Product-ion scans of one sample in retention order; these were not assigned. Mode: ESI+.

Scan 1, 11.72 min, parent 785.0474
peak_mz,Abundance %
117.0893,100
124.0867,50
137.1054,33
175.1315,36
233.1734,59
244.1599,35
371.2440,35
409.2644,46
417.2683,37
438.2901,41
467.3076,52
496.8244,33
498.9899,41
505.3323,33
562.3793,49
576.3878,44
583.8950,39
620.3890,44
670.4543,53
679.4598,36
737.4960,35
783.5308,56

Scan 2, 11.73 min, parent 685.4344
peak_mz,Abundance %
553.3309,2
685.4371,100

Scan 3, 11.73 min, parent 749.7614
peak_mz,Abundance %
157.1023,6
157.1229,7
186.1254,7
371.2436,6
377.2401,6
402.2531,10
438.2903,11
438.7877,9
467.3125,8
474.3187,7
489.3228,8
496.3245,6
518.3376,8
547.3661,10
554.3695,9
612.4294,6
634.9290,9
663.4494,6
670.4523,9
670.9475,8
747.5319,7
749.7626,100

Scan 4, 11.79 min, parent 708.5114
peak_mz,Abundance %
439.2066,8
440.2103,2
495.2666,61
496.2710,23
497.2737,3
551.3296,89
552.3319,35
553.3394,6
607.3909,100
608.3937,42
609.3956,8
663.4559,88
664.4560,41
665.4609,9
708.5155,3

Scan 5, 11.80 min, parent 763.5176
peak_mz,Abundance %
101.0704,100
102.0720,5
120.9643,7
164.0067,18
263.2409,3
439.2175,3
599.5066,13
600.5074,4
621.4853,18
622.4913,8
664.3126,3
719.4656,14
720.4699,4
760.5248,2
760.7610,4
761.0154,3
761.4989,3
761.5549,3
763.5070,8

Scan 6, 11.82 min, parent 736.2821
peak_mz,Abundance %
117.0902,15
157.1019,13
175.1301,14
273.1837,14
380.2462,15
409.2688,16
435.2834,11
438.2896,15
467.3083,21
496.3253,25
496.8331,13
505.3361,15
525.3469,29
554.3709,30
583.3924,18
583.8906,13
599.5007,100
600.5046,19
612.4135,14
641.4326,19
641.9338,14
699.4758,13

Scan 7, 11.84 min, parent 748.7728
peak_mz,Abundance %
108.0865,84
175.1332,58
186.1185,48
233.1771,48
351.7183,57
402.2597,63
438.2936,100
450.2891,51
454.9761,50
460.2912,75
467.3091,98
469.3119,56
489.3151,74
496.3247,51
525.3546,55
526.8438,57
547.3585,64
583.8899,57
605.4079,59
605.9014,59
663.4464,60
737.5007,69

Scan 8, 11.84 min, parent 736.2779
peak_mz,Abundance %
117.0914,14
175.1339,15
263.2375,21
380.2434,16
409.2687,26
415.9385,23
435.2850,15
438.2872,24
467.3103,20
493.3297,21
496.3258,22
512.6686,14
525.3504,29
554.3723,29
583.3869,23
583.8981,18
599.5060,100
600.5076,20
612.4122,21
612.9147,20
641.4368,21
670.4579,19

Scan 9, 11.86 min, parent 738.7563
peak_mz,Abundance %
117.0904,10
186.1244,10
263.2368,12
380.2442,8
409.2650,11
435.2869,9
438.2887,12
467.3032,16
496.3280,11
525.3525,15
525.8506,9
554.3720,13
583.3925,12
583.8912,10
599.5018,100
600.5072,41
601.5128,8
612.4102,11
612.9135,9
641.4366,9
699.4752,8
738.7557,75

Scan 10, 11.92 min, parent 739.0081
peak_mz,Abundance %
186.1253,9
380.2456,9
435.2880,10
438.2840,16
447.2910,9
454.9652,9
467.3102,16
467.8087,11
496.3285,16
525.3515,10
525.8482,9
554.3682,18
554.8746,10
583.8924,11
599.5046,100
600.5066,38
612.9124,10
641.4305,11
641.9312,10
670.4534,10
737.4984,13
739.0091,85

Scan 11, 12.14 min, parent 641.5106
peak_mz,Abundance %
337.2713,4
641.5127,100

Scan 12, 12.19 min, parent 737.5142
peak_mz,Abundance %
409.2661,34
438.2842,42
438.7886,20
447.2938,20
467.3098,37
467.8136,29
473.9830,29
496.3288,51
496.8271,21
505.3303,21
525.3472,43
554.3704,32
583.3928,34
583.8895,23
599.5034,100
600.5071,26
612.4127,27
641.4308,33
641.9324,21
670.4548,22
670.9579,19
679.4559,20

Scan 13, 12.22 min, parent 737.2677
peak_mz,Abundance %
380.2412,23
389.2485,25
396.9259,29
409.2681,38
438.2883,51
438.7928,28
467.3135,33
474.3088,29
496.3261,41
525.3522,49
525.8511,45
554.3738,32
554.8721,40
583.3933,34
599.5049,100
600.5058,26
612.4145,35
612.9099,26
641.4313,41
641.9388,42
679.4590,27
728.4926,30

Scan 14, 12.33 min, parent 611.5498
peak_mz,Abundance %
159.0697,3
160.0750,100
161.0755,10
177.1020,11
594.5262,4
595.5265,3
611.5532,10

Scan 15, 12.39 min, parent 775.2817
peak_mz,Abundance %
184.0700,12
215.1426,9
233.1781,10
351.2284,8
409.7645,9
424.2690,8
447.2897,8
496.8292,7
511.3349,11
511.8352,9
554.3715,8
583.3833,9
612.9201,9
627.4168,13
670.4506,10
685.4677,9
699.4809,7
715.0009,10
743.5046,11
773.0354,17
773.5297,10
775.2847,100

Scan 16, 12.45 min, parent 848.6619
peak_mz,Abundance %
307.2629,8
481.2675,3
775.5301,2
844.8242,3
845.0727,10
845.2501,3
845.3270,12
845.5784,7
845.8369,3
848.6602,100

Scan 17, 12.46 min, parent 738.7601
peak_mz,Abundance %
117.0881,6
380.2445,8
409.2699,9
438.2877,12
447.2907,7
467.3047,7
467.8004,6
473.9814,6
496.3291,10
525.3471,8
525.8562,6
554.3682,10
554.8752,6
583.3905,7
599.5043,29
600.5036,9
612.4158,8
641.4391,6
670.4548,6
699.4731,7
699.9752,6
738.7557,100

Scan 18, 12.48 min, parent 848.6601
peak_mz,Abundance %
307.2647,12
844.5753,5
844.8116,20
845.0743,11
845.3171,13
845.5662,9
845.8207,8
846.0778,4
848.6595,100

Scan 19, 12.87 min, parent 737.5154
peak_mz,Abundance %
342.2193,24
389.2514,41
396.9301,30
409.2584,27
438.2869,40
438.7899,29
447.2935,30
467.3074,52
496.3300,63
525.3482,55
554.3597,28
583.3867,58
599.5068,100
600.5049,30
612.4182,34
612.9146,31
641.4350,45
670.4478,26
670.9615,32
699.4769,30
699.9796,25
737.5073,24

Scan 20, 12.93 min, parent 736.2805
peak_mz,Abundance %
186.1249,48
389.2526,53
409.2701,96
438.2888,100
447.2878,49
467.3118,90
473.9804,47
474.3140,47
493.3236,52
496.3311,72
512.6732,52
525.3527,59
525.8597,51
532.0215,47
554.3680,81
583.3942,82
599.5074,100
612.4196,92
612.9153,63
641.4353,91
728.5028,49
729.0009,43

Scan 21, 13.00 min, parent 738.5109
peak_mz,Abundance %
175.1325,10
233.1733,10
409.2682,16
435.2842,11
438.2812,11
447.2909,11
467.3084,19
496.3294,24
496.8247,11
525.3498,16
554.3723,29
583.3875,17
599.5026,68
600.5089,21
612.4048,12
641.4275,10
641.9398,11
670.4492,13
699.4736,12
699.9809,12
728.5049,11
738.5061,100

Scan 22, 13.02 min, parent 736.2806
peak_mz,Abundance %
351.2279,24
409.2669,30
438.2813,27
438.7929,23
467.3085,20
467.8150,16
473.9849,30
474.3191,17
496.3292,26
505.3329,16
512.6817,27
525.3524,39
554.3688,35
554.8747,18
583.3961,39
599.5044,100
612.4102,18
612.9189,25
641.4365,31
641.9362,24
670.9669,17
728.9937,17

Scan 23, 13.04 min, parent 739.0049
peak_mz,Abundance %
306.2791,11
337.2773,10
409.2653,9
435.2829,7
438.2887,11
438.7888,8
447.2904,9
467.3089,10
473.9799,6
496.3308,12
496.8300,8
525.3469,8
554.3657,6
583.3967,8
599.5035,100
600.5032,34
612.4185,6
641.4374,9
670.4589,10
699.4763,6
737.4913,8
739.0057,78

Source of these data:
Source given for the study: food metagenome
Mass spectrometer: maXis
Preparation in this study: Ethanol extraction of food samples; C18 reversed-phase UHPLC on a Bruker maXis Impact, positive-mode LC-MS/MS.
Extract: ethanol
Method: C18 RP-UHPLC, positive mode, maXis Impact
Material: Honey almond butter
Food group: Almond_butter
Title: GFOP - Food - Plate15 grain
